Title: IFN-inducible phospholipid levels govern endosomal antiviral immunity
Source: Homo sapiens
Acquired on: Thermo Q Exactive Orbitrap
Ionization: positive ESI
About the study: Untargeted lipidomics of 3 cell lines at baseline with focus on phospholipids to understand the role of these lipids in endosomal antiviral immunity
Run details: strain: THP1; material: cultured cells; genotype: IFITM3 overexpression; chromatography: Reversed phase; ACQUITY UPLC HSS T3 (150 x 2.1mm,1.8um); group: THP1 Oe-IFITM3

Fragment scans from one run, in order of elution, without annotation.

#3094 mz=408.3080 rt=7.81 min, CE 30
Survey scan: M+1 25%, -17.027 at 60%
peak_mz, Intensity
59.0612, 69
81.0191, 100
89.0603, 36
92.0792, 29
165.8265, 27
174.0331, 33
238.9269, 31
250.1774, 51

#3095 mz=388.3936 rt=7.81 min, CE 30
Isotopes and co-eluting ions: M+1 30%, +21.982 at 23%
peak_mz, Intensity
52.9733, 12
91.0546, 22
92.0781, 25
105.0695, 13
149.0233, 53
150.0816, 15
296.3294, 30
297.1101, 14
344.9009, 16
388.3925, 100

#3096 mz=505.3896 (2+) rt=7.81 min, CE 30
peak_mz, Intensity
77.2391, 31
89.0604, 47
92.7466, 30
133.0857, 58
157.1894, 33
507.3277, 100
537.1497, 33
655.1482, 34
871.0229, 41
1004.7410, 36

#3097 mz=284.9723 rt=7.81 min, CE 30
peak_mz, Intensity
58.0659, 88
83.0862, 99
92.0771, 74
97.1019, 82
104.9926, 88
109.1017, 92
121.1011, 74
128.9538, 83
163.1475, 100
221.1915, 73

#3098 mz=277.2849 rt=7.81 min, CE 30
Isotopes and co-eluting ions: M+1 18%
peak_mz, Intensity
57.0708, 25
98.9759, 100
116.9861, 41
132.1385, 37
146.1538, 96
149.0232, 96
158.0127, 15
158.9731, 21
176.9827, 44
177.0431, 23

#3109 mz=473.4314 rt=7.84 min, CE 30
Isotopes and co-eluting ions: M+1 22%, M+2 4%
peak_mz, Intensity
59.0612, 31
63.0818, 5
88.1126, 100
124.0253, 5
131.0498, 5
209.8491, 7
242.8704, 5
294.0329, 6

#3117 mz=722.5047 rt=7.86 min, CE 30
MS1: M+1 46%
peak_mz, Intensity
89.0603, 100
92.0764, 32
133.0858, 36
133.9430, 31
184.0721, 37
247.2057, 46
291.2303, 32
409.2612, 33
483.2589, 31

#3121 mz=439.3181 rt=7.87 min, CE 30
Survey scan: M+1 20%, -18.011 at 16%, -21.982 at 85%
peak_mz, Intensity
59.0613, 100
125.8664, 41
133.0854, 46
146.1792, 46
439.3183, 59

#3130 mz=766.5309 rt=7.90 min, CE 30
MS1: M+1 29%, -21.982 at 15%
peak_mz, Intensity
89.0602, 100
92.0764, 60
97.1244, 40
276.9001, 48
545.2531, 51
573.6431, 52
605.7831, 45

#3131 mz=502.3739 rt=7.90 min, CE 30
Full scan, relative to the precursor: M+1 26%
peak_mz, Intensity
59.0612, 58
69.0430, 24
85.0781, 27
89.0603, 51
92.0763, 100
122.8531, 30
131.9381, 43
144.0570, 29
186.9946, 31
456.4707, 33

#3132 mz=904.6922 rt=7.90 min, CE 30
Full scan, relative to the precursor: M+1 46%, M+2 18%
peak_mz, Intensity
71.0862, 56
79.1015, 32
85.1022, 48
89.0602, 100
126.8702, 32
133.0860, 40
255.1346, 36
337.7680, 36
375.8907, 36
857.8773, 38

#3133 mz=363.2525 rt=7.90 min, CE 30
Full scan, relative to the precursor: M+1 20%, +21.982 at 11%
peak_mz, Intensity
57.0707, 42
68.9944, 29
104.9928, 100
149.0232, 98
254.9961, 33
258.2771, 43

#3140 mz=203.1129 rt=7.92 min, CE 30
peak_mz, Intensity
57.0707, 40
98.9756, 71
114.9829, 40
118.9676, 40
119.0191, 75
137.0297, 34
149.0232, 100
160.0455, 47
176.9832, 47
177.9806, 67

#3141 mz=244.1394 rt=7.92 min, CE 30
peak_mz, Intensity
98.9758, 51
101.0088, 32
104.9928, 23
116.9863, 23
119.0191, 100
137.0298, 34
142.0348, 51
160.0455, 51
161.0660, 64
179.0759, 38

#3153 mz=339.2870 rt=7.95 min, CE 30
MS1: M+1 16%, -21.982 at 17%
peak_mz, Intensity
57.0859, 36
62.9854, 39
80.9486, 41
92.0780, 90
104.9925, 75
294.8973, 43
306.3155, 50
339.2857, 100

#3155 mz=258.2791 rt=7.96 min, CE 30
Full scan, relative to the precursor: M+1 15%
peak_mz, Intensity
58.0659, 12
98.9758, 100
116.9862, 46
134.9964, 10
158.0123, 20
158.9724, 19
176.0231, 9
176.9830, 24
177.0434, 12
258.2795, 20

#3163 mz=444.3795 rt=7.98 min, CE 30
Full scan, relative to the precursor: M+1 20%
peak_mz, Intensity
59.0613, 100
92.0760, 10
188.8977, 3
252.8163, 3

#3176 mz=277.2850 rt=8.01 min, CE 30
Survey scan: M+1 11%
peak_mz, Intensity
57.0708, 27
98.9758, 98
116.9861, 46
132.1381, 40
146.1540, 100
149.0233, 92
158.0128, 16
158.9724, 17
176.9830, 37
177.0432, 23

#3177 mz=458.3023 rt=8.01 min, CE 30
peak_mz, Intensity
59.0614, 100
83.9554, 18
87.9542, 18
96.0041, 16
115.8831, 19
173.9970, 18
174.0311, 26
192.0415, 31
235.9165, 18
393.7754, 21

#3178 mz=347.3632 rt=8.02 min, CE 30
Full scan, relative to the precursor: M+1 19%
peak_mz, Intensity
80.0294, 28
99.8713, 25
118.1229, 100
130.9134, 24
230.2474, 96

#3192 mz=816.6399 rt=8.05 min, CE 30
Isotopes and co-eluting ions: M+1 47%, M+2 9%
peak_mz, Intensity
63.9103, 22
85.0189, 27
89.0602, 70
118.1508, 27
184.0733, 100
426.1000, 29
469.3108, 28
475.2419, 32
476.8654, 30
754.7134, 34

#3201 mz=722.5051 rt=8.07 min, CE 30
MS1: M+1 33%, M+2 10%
peak_mz, Intensity
71.0863, 49
89.0602, 100
92.0779, 50
133.0856, 59
184.0730, 92
364.2124, 44
468.0097, 48

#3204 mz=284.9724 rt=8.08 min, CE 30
peak_mz, Intensity
58.0660, 48
59.0614, 34
97.1019, 52
104.9926, 56
120.9664, 100
128.1613, 39
248.8524, 36

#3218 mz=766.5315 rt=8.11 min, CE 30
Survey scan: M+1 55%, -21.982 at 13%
peak_mz, Intensity
71.0864, 80
89.0603, 81
141.8440, 69
184.0725, 100
189.8229, 58
520.0564, 69

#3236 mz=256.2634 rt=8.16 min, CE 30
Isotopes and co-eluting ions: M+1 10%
peak_mz, Intensity
58.0660, 79
72.0100, 29
98.9758, 100
104.9925, 83
157.9742, 58
158.0128, 34
175.9850, 90
176.0230, 81
194.9941, 48
256.2633, 92

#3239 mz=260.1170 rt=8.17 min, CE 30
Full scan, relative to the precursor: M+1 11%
peak_mz, Intensity
98.9758, 100
116.9862, 45
132.1384, 57
134.9965, 13
158.0123, 12
158.9721, 12
160.0457, 31
176.9829, 27
177.0430, 13
258.2793, 15

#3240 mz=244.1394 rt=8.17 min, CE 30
peak_mz, Intensity
98.9759, 52
101.0089, 38
104.9926, 32
119.0191, 100
137.0295, 27
142.0347, 62
160.0452, 56
161.0661, 52
163.0637, 22
179.0759, 23

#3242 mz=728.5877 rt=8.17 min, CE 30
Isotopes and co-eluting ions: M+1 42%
peak_mz, Intensity
59.9149, 37
71.0864, 45
89.0603, 100
103.9225, 32
106.0413, 32
129.1539, 40
133.0858, 79
184.0737, 41
416.0376, 39
525.1544, 42

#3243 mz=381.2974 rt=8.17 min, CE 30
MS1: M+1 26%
peak_mz, Intensity
59.0611, 38
80.9485, 30
81.0705, 27
81.8949, 27
136.9400, 100
381.2981, 83

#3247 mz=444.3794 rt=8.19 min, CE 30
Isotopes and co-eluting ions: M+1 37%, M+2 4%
peak_mz, Intensity
55.9036, 8
59.0613, 100
71.0864, 7
92.0782, 10
105.9059, 7
143.9458, 7
303.1516, 7

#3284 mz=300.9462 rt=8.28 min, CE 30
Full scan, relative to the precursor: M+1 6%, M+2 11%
peak_mz, Intensity
78.9467, 19
80.9481, 26
92.0788, 26
95.0859, 23
100.9473, 21
136.9398, 100
240.2318, 86
273.1201, 18
298.3459, 27

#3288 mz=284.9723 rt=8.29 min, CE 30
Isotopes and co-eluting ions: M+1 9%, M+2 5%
peak_mz, Intensity
57.9151, 66
58.0661, 81
81.0703, 100
95.0856, 73
96.8581, 68
102.9837, 76
104.9925, 67
128.9524, 67
148.9008, 69

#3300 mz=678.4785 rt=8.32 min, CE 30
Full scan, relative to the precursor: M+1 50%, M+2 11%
peak_mz, Intensity
89.0602, 100
92.0755, 42
94.9414, 37
133.0856, 64
175.9065, 40
184.0713, 38
268.9984, 45
281.8385, 42
609.1445, 41

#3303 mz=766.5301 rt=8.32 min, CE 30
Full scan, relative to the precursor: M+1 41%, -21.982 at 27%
peak_mz, Intensity
56.9225, 30
60.0215, 27
76.0820, 30
89.0602, 50
184.0728, 100
449.2388, 36
523.4233, 42
679.7567, 36

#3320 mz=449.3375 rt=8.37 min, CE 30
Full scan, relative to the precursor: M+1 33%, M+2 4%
peak_mz, Intensity
59.0613, 100
60.0647, 4
66.8951, 3
74.9131, 2
92.0749, 3
92.0798, 4
120.9665, 6
219.0204, 3
325.9292, 3
389.0902, 3

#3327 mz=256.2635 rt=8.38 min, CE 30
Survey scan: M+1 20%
peak_mz, Intensity
58.0660, 53
95.0861, 31
98.9758, 73
104.9928, 45
158.0122, 40
171.9446, 46
175.9852, 90
176.0228, 74
194.9928, 55
256.2634, 100

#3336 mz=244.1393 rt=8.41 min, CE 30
peak_mz, Intensity
92.0785, 41
98.9757, 48
101.0088, 40
104.9928, 33
116.9865, 28
119.0191, 100
142.0350, 80
160.0454, 52
161.0656, 86
179.0760, 41

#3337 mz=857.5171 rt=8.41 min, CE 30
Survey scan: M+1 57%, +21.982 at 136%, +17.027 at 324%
peak_mz, Intensity
131.8444, 57
184.0734, 100
313.2716, 92
517.9488, 69
555.5110, 60
738.9185, 81

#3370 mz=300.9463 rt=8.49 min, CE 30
peak_mz, Intensity
80.9179, 18
80.9486, 27
86.0413, 17
98.9766, 26
105.0383, 20
136.9406, 100
240.2316, 80

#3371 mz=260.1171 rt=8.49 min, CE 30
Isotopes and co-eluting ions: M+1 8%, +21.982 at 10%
peak_mz, Intensity
98.9759, 100
116.9861, 49
132.1384, 40
134.9966, 14
140.0012, 14
158.0125, 21
158.9728, 20
160.0454, 38
176.9830, 31
177.0423, 14

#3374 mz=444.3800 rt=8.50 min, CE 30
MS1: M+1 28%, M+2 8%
peak_mz, Intensity
59.0613, 100
80.0784, 9
92.0761, 14
115.0395, 9
170.8512, 8

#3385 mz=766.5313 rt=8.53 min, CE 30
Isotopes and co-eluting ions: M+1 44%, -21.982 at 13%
peak_mz, Intensity
68.9800, 34
71.0863, 50
89.0603, 72
92.0794, 55
134.1132, 40
184.0728, 100

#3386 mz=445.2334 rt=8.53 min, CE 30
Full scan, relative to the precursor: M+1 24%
peak_mz, Intensity
56.3280, 12
59.0612, 100
66.5982, 13
67.2651, 11
80.2801, 12
92.8327, 12
95.1420, 14
104.9932, 15

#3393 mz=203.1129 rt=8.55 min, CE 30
peak_mz, Intensity
98.9757, 100
114.9829, 45
116.9862, 58
118.9674, 60
119.0192, 85
149.0231, 77
160.0456, 55
176.9827, 80
177.9804, 87
181.9785, 46

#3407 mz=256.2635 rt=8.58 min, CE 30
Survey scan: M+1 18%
peak_mz, Intensity
95.0862, 32
98.9759, 68
104.9928, 67
116.9863, 43
158.0124, 74
175.9848, 100
176.0231, 50
176.9829, 36
194.9934, 41
256.2632, 56

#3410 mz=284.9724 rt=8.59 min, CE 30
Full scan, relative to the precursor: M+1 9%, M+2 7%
peak_mz, Intensity
69.0706, 51
80.9482, 47
104.9932, 82
120.9663, 100
122.9243, 42

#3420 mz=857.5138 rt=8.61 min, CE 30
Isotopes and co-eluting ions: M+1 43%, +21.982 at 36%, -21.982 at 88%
peak_mz, Intensity
95.0861, 19
184.0736, 36
283.0186, 100
313.2726, 24
510.0078, 15
517.8810, 19
599.4970, 18
631.4845, 18
734.3548, 14
837.5563, 15

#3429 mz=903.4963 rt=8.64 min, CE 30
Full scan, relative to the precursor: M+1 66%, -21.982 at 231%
peak_mz, Intensity
92.0766, 9
121.1023, 10
286.9901, 100
287.9940, 8
339.2876, 10
528.2542, 8
537.6326, 8
625.5232, 18
835.0105, 8
892.2523, 9

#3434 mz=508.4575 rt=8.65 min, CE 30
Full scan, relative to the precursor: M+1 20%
peak_mz, Intensity
54.0069, 31
59.0613, 100
60.0620, 34
61.0085, 36
77.9693, 38
89.0603, 63
161.9299, 45
381.3475, 51

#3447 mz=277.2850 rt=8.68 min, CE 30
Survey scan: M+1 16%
peak_mz, Intensity
98.9758, 100
116.9862, 46
132.1382, 30
146.1539, 64
149.0234, 51
158.0121, 14
158.9718, 22
176.0229, 16
176.9829, 42
177.0428, 23

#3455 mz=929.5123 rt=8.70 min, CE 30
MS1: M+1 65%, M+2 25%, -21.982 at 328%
peak_mz, Intensity
81.9251, 5
286.9900, 100
287.9935, 7
349.7774, 6
929.5130, 12

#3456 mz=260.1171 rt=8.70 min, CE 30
peak_mz, Intensity
98.9759, 100
116.9863, 44
132.1385, 42
134.9963, 16
142.0349, 9
158.0123, 19
158.9728, 23
160.0456, 45
176.0230, 11
176.9829, 31

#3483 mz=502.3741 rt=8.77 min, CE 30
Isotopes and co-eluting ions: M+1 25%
peak_mz, Intensity
50.9355, 46
59.0612, 100
76.9236, 49
89.0604, 77
145.0264, 47
495.2814, 57

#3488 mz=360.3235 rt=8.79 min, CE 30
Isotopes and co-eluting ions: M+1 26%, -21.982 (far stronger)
peak_mz, Intensity
92.0762, 20
112.9206, 16
121.0447, 19
132.1385, 23
141.1799, 19
255.8700, 17
360.3226, 100

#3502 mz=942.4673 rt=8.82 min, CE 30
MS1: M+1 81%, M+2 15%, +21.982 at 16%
peak_mz, Intensity
92.0772, 100
94.9186, 40
106.0279, 49
165.8488, 41
251.0069, 48
341.3040, 61
461.0789, 45
818.5823, 47

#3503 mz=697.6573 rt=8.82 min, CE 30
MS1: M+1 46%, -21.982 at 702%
peak_mz, Intensity
63.0354, 19
92.0801, 20
149.1109, 17
184.0735, 38
200.0025, 19
207.0274, 20
216.1229, 19
360.3228, 100
361.3274, 26
686.1766, 26

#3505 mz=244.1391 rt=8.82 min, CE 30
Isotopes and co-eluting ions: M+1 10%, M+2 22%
peak_mz, Intensity
98.9758, 56
101.0089, 43
104.9925, 30
116.9861, 25
119.0190, 100
142.0349, 62
160.0452, 77
161.0402, 22
161.0659, 93
179.0765, 29

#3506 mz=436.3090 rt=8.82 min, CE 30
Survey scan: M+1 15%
peak_mz, Intensity
104.9930, 95
285.7278, 100
309.2952, 84
370.1255, 97

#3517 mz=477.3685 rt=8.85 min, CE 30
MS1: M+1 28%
peak_mz, Intensity
59.0612, 100
88.1126, 16
92.0736, 9
92.0789, 20
117.9694, 9
166.9177, 8
336.2545, 9

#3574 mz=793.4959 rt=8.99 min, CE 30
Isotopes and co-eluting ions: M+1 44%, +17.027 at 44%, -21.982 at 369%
peak_mz, Intensity
92.0770, 4
176.9933, 5
184.0737, 23
189.2027, 4
198.9742, 100
216.9855, 4
330.1124, 4
351.0430, 4
438.2708, 4
793.4975, 39
